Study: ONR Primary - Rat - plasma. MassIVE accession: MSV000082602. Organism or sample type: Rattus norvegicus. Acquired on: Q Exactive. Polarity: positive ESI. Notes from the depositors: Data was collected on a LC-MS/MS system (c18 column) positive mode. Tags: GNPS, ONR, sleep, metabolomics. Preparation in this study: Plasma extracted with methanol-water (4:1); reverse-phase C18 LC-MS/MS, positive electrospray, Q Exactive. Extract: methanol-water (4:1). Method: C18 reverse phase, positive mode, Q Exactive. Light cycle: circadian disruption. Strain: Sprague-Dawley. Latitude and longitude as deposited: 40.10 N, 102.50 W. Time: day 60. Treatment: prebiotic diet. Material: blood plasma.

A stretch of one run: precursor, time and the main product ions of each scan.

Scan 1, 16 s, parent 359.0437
62.9821 9 | 132.0030 9 | 199.9904 17 | 204.0243 13 | 255.0324 8 |
257.0481 8 | 269.0480 53 | 287.0586 16 | 301.0378 13 | 359.0436 100

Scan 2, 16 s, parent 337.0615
132.0031 17 | 138.0524 7 | 140.0680 9 | 175.0454 9 | 203.0765 15 |
204.0242 28 | 217.0559 7 | 247.0660 7 | 279.0558 18 | 337.0613 100

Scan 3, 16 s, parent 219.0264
62.9821 17 | 82.9450 49 | 85.0285 9 | 86.9929 8 | 87.9769 7 |
90.9766 12 | 116.9857 6 | 159.0504 100 | 177.0609 76 | 202.0560 6

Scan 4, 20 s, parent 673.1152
132.0030 4 | 199.9905 8 | 203.0766 4 | 204.0245 9 | 279.0559 6 |
315.0793 72 | 337.0616 100 | 338.0641 4 | 359.0444 4 | 381.0253 40

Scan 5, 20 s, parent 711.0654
132.0028 16 | 175.0450 6 | 203.0759 24 | 204.0244 24 | 233.0498 7 |
279.0565 22 | 315.0774 7 | 337.0615 100 | 353.0353 33 | 375.0174 22

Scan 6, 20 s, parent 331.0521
56.9652 47 | 164.0227 12 | 199.0754 20 | 225.0546 63 | 243.0650 73 |
261.0753 16 | 269.0441 39 | 287.0545 96 | 305.0649 36 | 331.0509 100

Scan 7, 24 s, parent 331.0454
56.9652 39 | 164.0229 11 | 199.0752 22 | 225.0545 63 | 243.0649 73 |
261.0751 18 | 269.0439 37 | 287.0545 100 | 305.0648 35 | 331.0483 75

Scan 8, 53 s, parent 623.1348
61.0487 5 | 102.9858 5 | 140.9941 6 | 152.1428 6 | 225.0538 25 |
243.0660 9 | 287.0543 35 | 305.0653 7 | 331.0449 100

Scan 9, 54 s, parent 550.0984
112.0995 5 | 146.0600 17 | 188.0705 100 | 189.0740 4 | 205.0971 28 |
302.0185 7 | 346.0097 5

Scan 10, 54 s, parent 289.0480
52.0487 4 | 56.9651 7 | 84.9595 5 | 192.0326 16 | 215.0495 7 |
217.0647 6 | 243.0428 5 | 261.0548 100 | 266.8752 4 | 279.0656 38

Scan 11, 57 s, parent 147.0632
91.0542 7 | 118.0650 100 | 119.0685 16 | 147.0634 6

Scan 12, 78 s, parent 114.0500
72.9374 100 | 90.9477 43 | 108.9582 10
